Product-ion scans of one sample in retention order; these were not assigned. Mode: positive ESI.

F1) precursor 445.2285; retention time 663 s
443.3305 100
445.2282 28
389.1698 9
315.0941 8
179.0669 7
259.0343 4
226.9497 4
90.9778 4
333.1033 4
390.1721 4

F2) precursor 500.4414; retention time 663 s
442.4017 100
500.4422 65
443.4047 40
158.9637 34
497.4408 26
90.9771 24
424.3879 21
226.9505 20
498.4450 13
425.3895 7

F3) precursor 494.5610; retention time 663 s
492.4522 100
494.5618 98
158.9639 8
90.9792 5
226.9505 5
476.4195 4
112.0858 3
491.4319 2

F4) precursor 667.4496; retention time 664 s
667.4490 100
648.4381 69
648.1029 63
648.7698 37
664.4603 14
649.1088 10
665.4617 10
649.4436 5
226.9538 4
387.2492 4

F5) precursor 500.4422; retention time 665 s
442.4022 100
500.4426 53
443.4041 33
158.9642 26
226.9516 20
90.9775 15
497.4420 10
498.4459 8
425.3834 7
424.3909 6

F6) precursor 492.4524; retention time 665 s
492.4532 100
490.4337 6
489.3291 3
489.3643 3
476.4200 2

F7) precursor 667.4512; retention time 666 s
667.4510 100
648.4398 25
648.1049 20
648.7748 12
664.4636 9
665.4669 5
649.1066 5
383.2143 4
664.5231 3
664.1862 2

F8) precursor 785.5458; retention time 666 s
785.5472 100
513.3835 6
783.5663 5
783.5308 5
760.8547 4
760.5081 4
783.6183 3
782.0121 3
514.3859 2
782.5059 2

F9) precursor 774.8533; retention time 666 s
774.8512 100
771.5502 8
772.5773 6
226.9483 5
772.0307 5
771.4633 5
773.2430 4
772.9976 4
173.1522 4
772.4561 4

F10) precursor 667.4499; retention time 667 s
667.4515 100
648.4398 10
648.1072 9
648.7715 6
664.4608 4
665.4759 2
649.1158 2
649.4486 2
383.2195 1
513.3912 1

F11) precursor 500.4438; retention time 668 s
442.4026 100
500.4448 64
443.4070 35
158.9636 18
226.9515 18
424.3890 13
90.9749 11
497.4464 10
498.4475 9
444.4140 7

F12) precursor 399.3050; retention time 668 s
399.3056 100
396.4612 7
396.4205 7
129.9870 6
397.4567 4

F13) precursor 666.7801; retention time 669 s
666.7824 100
648.1051 20
648.4399 19
663.4586 12
648.7728 8
664.4611 5
649.1136 4
383.2132 3
663.5312 3
663.9244 3

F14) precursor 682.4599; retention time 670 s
682.4620 100
365.1346 61
337.1030 33
679.1996 26
678.9435 26
366.1387 17
679.4468 14
680.7101 12
678.6986 11
680.4641 10

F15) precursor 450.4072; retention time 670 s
450.4081 100
158.9645 6
448.3931 5
107.9679 3
447.2934 2

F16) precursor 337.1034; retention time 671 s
337.1046 100
335.1816 10

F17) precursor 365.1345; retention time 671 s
365.1344 100
90.9774 15
158.9641 12
243.0998 7
226.9479 5
105.0335 3
363.2080 2

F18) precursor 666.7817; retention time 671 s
666.7806 100
663.4620 11
648.4413 11
648.1022 9
664.4680 7
389.2531 5
663.9307 4
467.3017 4
409.2636 4
621.4183 4

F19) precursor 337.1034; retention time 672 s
337.1037 100
335.1826 11
335.2143 5

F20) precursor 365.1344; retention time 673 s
365.1345 100
90.9775 16
158.9641 9
243.1001 4
226.9501 3
163.0749 2
105.0359 2
363.2169 2

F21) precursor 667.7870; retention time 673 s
667.7873 100
648.1042 1

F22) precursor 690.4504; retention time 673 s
667.7883 100
667.4532 91
668.1221 71
668.4539 34
668.7889 13
687.5228 9
667.1174 7
688.5441 5
688.4643 4
666.7844 3

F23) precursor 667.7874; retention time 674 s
667.7874 100
667.4526 88
668.1218 67
667.1168 4
666.7814 4
667.9396 1
667.9836 1

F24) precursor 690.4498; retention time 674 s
667.7866 100
667.4523 84
668.1221 68
668.4562 36
668.7925 13
687.5164 6
667.1163 5
688.5179 4
669.1248 4
688.5632 4

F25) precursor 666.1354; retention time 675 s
663.4608 100
447.2900 59
664.4651 58
505.3297 52
409.2644 46
467.3087 45
621.4141 41
563.3719 41
389.2525 40
438.2878 39

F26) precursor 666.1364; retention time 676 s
663.4609 100
409.2656 52
664.4616 51
438.2831 48
621.4117 48
505.3338 45
389.2493 45
467.3030 39
447.2920 38
380.2478 36

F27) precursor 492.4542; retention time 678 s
492.4553 100
490.4405 6
476.4159 2
489.3415 1
476.3880 1

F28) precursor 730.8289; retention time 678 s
686.4377 100
730.8277 77
687.4379 39
688.4432 7
715.2210 6
685.4329 6
727.5447 5
728.5464 5
728.4887 4
667.4601 4

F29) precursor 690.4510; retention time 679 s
667.7898 100
667.4560 87
668.1246 66
687.4431 46
668.4597 33
668.7932 11
688.4446 11
687.1356 10
686.4363 8
686.7979 8

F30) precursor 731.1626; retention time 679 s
686.4380 100
687.4409 59
731.1646 48
688.4427 11
685.4333 7
729.4775 5
715.2213 4
667.7924 3

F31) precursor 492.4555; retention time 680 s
492.4568 100
490.4434 6
476.4205 3
489.3557 3
477.4300 3

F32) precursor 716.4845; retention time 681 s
716.4877 100
401.2300 37
713.5349 30
667.7901 27
714.9671 26
668.1273 25
714.5379 20
667.4549 20
402.2332 11
668.4641 8

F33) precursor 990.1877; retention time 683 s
989.6863 100
990.1871 99
990.0812 3
989.5264 2
989.7881 2
990.3246 1
989.4316 1
990.4064 1
990.4951 1
988.8094 1

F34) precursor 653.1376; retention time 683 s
337.1037 100
651.5100 25
338.1107 19
588.5348 10
108.0865 10
650.5414 10
649.6749 10
317.1763 7
99.0804 7
447.2914 7

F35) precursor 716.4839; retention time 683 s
716.4917 100
667.7929 21
713.5438 15
668.1288 14
714.9711 13
401.2298 13
403.2406 10
667.4561 9
668.4599 8
714.5386 8

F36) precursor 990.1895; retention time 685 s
990.1873 100
989.6874 99
990.5758 2
989.8577 2
989.9224 2
990.4166 1

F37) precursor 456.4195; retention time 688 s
456.4209 100
187.0379 7
439.3942 5
147.1178 4
454.4306 3
408.4538 3

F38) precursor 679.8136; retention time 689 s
365.1364 100
677.4583 55
677.1261 54
676.7881 52
337.1056 43
438.2936 32
409.2674 28
467.3096 26
677.7937 21
366.1431 20

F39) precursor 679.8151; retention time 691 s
365.1373 100
677.1242 58
676.7927 44
677.4603 43
337.1064 42
409.2672 27
467.3111 25
438.2890 18
366.1413 18
677.7914 17

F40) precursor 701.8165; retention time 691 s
701.8169 100
226.9520 29
682.2057 13
682.4597 12
699.5599 8
700.2073 8
158.9642 8
631.4703 7
699.5127 6
679.4669 6

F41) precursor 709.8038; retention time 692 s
687.1401 100
686.8062 91
687.4750 66
687.8090 38
707.7201 26
707.9716 18
707.4745 17
688.1437 14
708.2225 11
365.1376 10

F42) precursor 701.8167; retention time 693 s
701.8167 100
226.9527 35
699.5571 10
158.9650 10
699.5099 9
682.2056 9
682.4614 9
417.2619 8
700.2102 8
685.7141 8

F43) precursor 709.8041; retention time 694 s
687.1412 100
686.8074 86
687.4761 63
687.8113 34
707.7228 17
707.9752 13
707.4770 11
688.1453 11
365.1367 9
708.2265 7

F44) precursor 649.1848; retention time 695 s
337.1074 100
649.1862 40
338.1094 20
333.2078 10
646.5082 6
226.9516 5
647.5202 5
334.2107 5
646.4708 4
645.5059 3

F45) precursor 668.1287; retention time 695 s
668.1296 100
317.1734 8
226.9542 7
649.1905 6
648.9357 6
664.4677 6
666.4807 5
649.4407 5
158.9672 4
665.4625 4

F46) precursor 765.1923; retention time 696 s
765.1918 100
762.7582 9
762.5081 8
687.1432 7
226.9508 6
763.0137 5
763.2676 5
763.5754 4
763.6198 4
729.7385 4

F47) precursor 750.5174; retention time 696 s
750.5157 100
686.8066 9
687.1403 9
729.9841 4
687.4791 4
730.2421 3
696.4652 3
748.5248 3
747.5945 2
687.8134 2

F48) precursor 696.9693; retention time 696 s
696.9679 100
693.4641 29
694.5729 26
693.5687 18
682.4622 13
389.2484 12
693.7134 12
621.4289 11
505.3362 11
693.2010 11

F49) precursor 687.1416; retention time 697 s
687.1415 100
685.4538 1

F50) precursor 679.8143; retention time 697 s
365.1380 100
337.1068 50
438.2892 44
467.3116 38
496.3341 28
409.2705 27
447.2950 24
380.2473 23
366.1418 23
438.7939 21

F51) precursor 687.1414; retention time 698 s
687.1412 100
685.4562 1

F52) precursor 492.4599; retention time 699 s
492.4594 100
490.4428 8
489.4218 1
489.3612 1
226.9529 1

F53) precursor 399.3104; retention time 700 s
399.3097 100
129.9899 10
397.2963 5
90.9782 4
396.4597 4

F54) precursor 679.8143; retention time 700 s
365.1389 100
337.1072 52
438.2910 39
467.3124 32
496.3312 30
409.2689 27
380.2495 22
389.2542 21
366.1421 19
447.2962 17

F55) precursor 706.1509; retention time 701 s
687.1428 100
686.8075 96
687.4767 60
706.1540 27
687.8121 25
688.1472 9
226.9535 7
365.1374 5
685.7094 4
685.9639 4

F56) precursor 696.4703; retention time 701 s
696.4711 100
627.4413 10
693.5646 6
693.4644 6
447.2950 5
694.5814 5
631.4763 4
226.9517 4
680.7211 4
692.9567 4

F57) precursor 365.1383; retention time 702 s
365.1377 100
90.9783 33
158.9660 26
226.9538 7
243.0990 5
363.2177 3
105.0345 2
363.1777 2

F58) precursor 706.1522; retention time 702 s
687.1416 100
686.8068 92
687.4761 59
706.1538 49
687.8118 24
365.1380 8
226.9527 7
688.1449 7
685.9637 4
686.2122 3

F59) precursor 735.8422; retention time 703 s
735.8400 100
687.1416 89
687.4738 60
686.8077 51
687.8105 30
733.4952 21
733.2398 20
732.9879 14
688.1461 14
718.7284 11

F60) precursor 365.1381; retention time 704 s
365.1384 100
90.9787 39
158.9657 26
226.9530 14
243.1009 8
105.0342 2
145.0249 2

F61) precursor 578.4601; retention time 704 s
578.4600 100
575.4150 34
576.4175 16
576.4816 11
264.2694 8
561.4503 5
137.0625 5
129.9883 4
414.4153 4
133.0306 3

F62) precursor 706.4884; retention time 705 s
706.4883 100
687.1414 78
686.8058 75
687.4750 42
687.8111 19
365.1361 8
688.1464 6
226.9538 5
685.9600 3
688.4814 2

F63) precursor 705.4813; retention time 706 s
687.1413 100
686.8059 90
687.4750 55
705.4824 47
687.8111 19
226.9521 18
365.1386 12
685.9603 7
685.7057 7
688.1485 6

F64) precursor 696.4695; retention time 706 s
696.4694 100
692.9791 11
694.5616 11
693.4684 8
409.2706 7
226.9514 6
693.5635 5
525.3567 5
389.2505 5
438.2949 5

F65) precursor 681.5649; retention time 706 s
681.5659 100
365.1382 65
337.1060 33
366.1396 13
409.2706 13
467.3105 11
438.2906 11
496.3313 10
663.6934 9
380.2478 9

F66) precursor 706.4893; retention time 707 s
706.4889 100
687.1411 38
686.8073 36
687.4760 20
687.8093 8
365.1382 5
226.9523 3
688.1430 3
685.9627 1
366.1427 1

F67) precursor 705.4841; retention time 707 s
687.1417 100
686.8073 96
705.4823 69
687.4749 50
226.9527 21
365.1376 19
687.8082 17
685.7067 10
685.9600 8
685.4619 8

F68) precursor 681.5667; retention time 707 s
681.5678 100
365.1376 45
337.1068 24
366.1421 8
438.2918 7
409.2722 7
380.2501 6
496.3357 6
467.3143 6
447.2957 5

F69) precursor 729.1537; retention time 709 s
706.1552 100
706.4899 95
706.8252 65
725.5960 47
726.5965 40
707.1582 30
687.1438 17
705.8145 14
686.8035 13
727.5985 12

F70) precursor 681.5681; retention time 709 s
681.5671 100
365.1373 53
337.1065 26
366.1424 10
663.6949 7
438.2894 6
380.2485 6
389.2503 6
663.9451 6
663.4465 6

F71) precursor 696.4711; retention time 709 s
696.4709 100
409.2669 11
694.5724 11
693.5643 11
629.4544 8
693.4683 7
496.3359 7
380.2487 7
692.9652 7
525.3522 6

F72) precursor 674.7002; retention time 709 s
674.7029 100
365.1370 64
337.1067 34
226.9522 13
265.9636 11
672.5295 10
671.4666 9
366.1335 7
671.5255 6
672.4700 6

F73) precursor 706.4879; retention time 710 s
706.4885 100
687.1406 8
686.8060 8
687.4750 5
365.1391 2
687.8112 2
226.9532 1
703.5639 1
685.9568 1
686.2100 1

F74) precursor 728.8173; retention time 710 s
706.4880 100
706.1536 88
706.8226 71
725.5912 41
707.1575 35
726.5969 23
707.4909 13
686.8021 6
705.4824 6
687.1357 6

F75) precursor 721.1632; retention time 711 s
721.1633 100
718.7317 32
718.9789 31
718.4761 22
719.2304 17
707.7241 8
719.4901 8
707.9745 7
226.9522 7
685.7115 6

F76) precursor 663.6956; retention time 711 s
663.6967 100
660.5751 12
661.5753 9
226.9522 7
661.5008 7
660.4460 5
661.3985 4
661.4523 4
660.1813 3
661.9173 3

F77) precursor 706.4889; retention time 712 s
706.4895 100
686.8077 4
687.1404 3
687.4781 2
365.1377 1
687.8120 1
226.9521 1
703.5649 1
685.9584 1

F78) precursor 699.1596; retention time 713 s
696.7191 100
696.9680 94
696.4679 87
697.2184 51
696.1349 30
697.4713 29
226.9534 27
438.2924 20
696.8019 20
409.2696 19

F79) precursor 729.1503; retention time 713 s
706.4888 100
706.1547 90
706.8234 67
707.1583 34
725.5941 14
707.4927 13
726.5957 11
727.5990 4
707.8255 4
711.4785 3

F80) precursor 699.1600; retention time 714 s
696.9674 100
696.7161 99
696.4684 82
697.2162 54
697.4675 35
226.9538 30
467.3117 27
685.7076 24
438.2899 22
496.3348 22

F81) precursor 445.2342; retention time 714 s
443.3362 100
445.2381 32
389.1697 13
443.2883 11
333.1089 10
179.0687 9
158.9668 6
442.4451 5
90.9804 5
315.0969 5

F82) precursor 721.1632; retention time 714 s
721.1651 100
718.7267 17
718.9802 14
718.4812 13
583.4698 11
719.4780 7
706.1547 7
707.7181 7
719.2320 6
226.9537 5

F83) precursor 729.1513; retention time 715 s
706.4890 100
706.1539 91
706.8234 67
707.1583 34
707.4933 14
725.5943 11
726.5955 10
707.8251 6
711.2285 4
725.5030 3

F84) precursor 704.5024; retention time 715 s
226.9530 100
685.7077 67
365.1377 63
685.9593 59
685.4611 40
686.8063 37
687.1385 32
686.2125 31
438.2901 31
409.2697 27

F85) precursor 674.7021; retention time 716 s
674.7014 100
365.1384 55
609.4887 33
337.1057 33
327.2297 31
610.4872 12
265.9630 8
226.9510 8
671.5278 6
672.5287 6

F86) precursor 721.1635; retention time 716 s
721.1633 100
718.7230 13
583.4718 12
719.2278 9
718.9789 9
718.4811 9
706.1545 7
226.9552 7
327.2290 6
301.2123 6

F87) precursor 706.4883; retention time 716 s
706.4885 100
365.1384 1

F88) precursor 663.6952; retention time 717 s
663.6970 100
660.5719 16
661.5773 16
661.5446 14
226.9524 12
660.5276 9
642.1088 7
661.3867 6
661.4465 6
647.0253 5

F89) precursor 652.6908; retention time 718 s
337.1067 100
652.6899 30
338.1096 16
583.4700 10
327.2309 6
339.1133 5
650.5472 4
226.9536 4
649.5396 4
301.2109 4

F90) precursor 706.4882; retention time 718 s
706.4883 100
365.1368 1

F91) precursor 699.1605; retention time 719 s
696.7183 100
438.2895 89
496.3323 88
696.9656 77
467.3108 74
409.2700 69
696.4664 66
226.9520 60
525.3550 55
697.2190 55

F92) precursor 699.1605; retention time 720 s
438.2916 100
226.9532 92
409.2690 91
467.3125 90
496.3350 78
380.2473 73
696.4694 66
696.7164 64
525.3535 57
696.9665 55

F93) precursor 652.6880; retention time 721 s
337.1067 100
652.6892 29
338.1088 16
583.4695 8
649.5421 7
327.2289 6
650.5447 4
301.2125 4
584.4719 3
339.1112 3

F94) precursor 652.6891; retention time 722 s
337.1067 100
652.6872 30
338.1115 17
649.5435 6
226.9534 6
650.5375 6
339.1095 4
158.9660 4
301.2115 3
583.4686 2

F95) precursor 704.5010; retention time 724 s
226.9528 100
689.2103 28
688.9585 26
158.9654 25
365.1386 24
700.9734 21
467.3105 19
634.4432 19
701.1378 18
689.4630 18

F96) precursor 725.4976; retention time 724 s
706.4882 100
706.1533 91
706.8221 57
725.4989 30
707.1568 23
722.4839 10
707.4911 9
722.2291 8
721.9835 5
711.4760 4

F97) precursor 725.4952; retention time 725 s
706.4880 100
706.1532 87
706.8218 57
725.4990 39
707.1570 25
722.2312 11
722.4842 9
707.4919 8
711.2255 5
721.9793 5

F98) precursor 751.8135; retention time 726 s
706.1520 100
706.4906 88
706.8220 60
725.8342 35
707.1564 31
749.8401 30
726.1659 30
725.5001 27
703.5274 25
749.5046 24

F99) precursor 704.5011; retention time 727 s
226.9524 100
158.9661 21
689.2098 20
634.4417 16
689.4637 15
365.1364 14
700.9651 13
688.9594 12
701.2190 12
701.4767 11

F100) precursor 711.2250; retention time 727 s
707.4911 100
707.8228 63
711.2250 31
707.1545 29
708.1581 25
708.5813 18
707.5812 16
706.8187 9
708.4984 7
678.2067 5

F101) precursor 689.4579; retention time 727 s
689.4625 100
687.1398 37
686.8041 34
226.9538 29
687.4796 19
620.4292 19
685.9575 13
686.5837 12
216.9230 12
687.8143 12

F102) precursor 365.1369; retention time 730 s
90.9780 100
158.9654 79
226.9528 39
365.1384 28
184.8888 2

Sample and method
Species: Homo sapiens
Instrument: impact
Sample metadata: method: C18 reverse phase, positive ESI, Bruker Maxis Impact; material: feces; extract: methanol-water (1:1); clinical group: healthy
Title: SEED Grants - - Fecal
Tags: GNPS, SEED Grants, Metabolomics, Fecal
MassIVE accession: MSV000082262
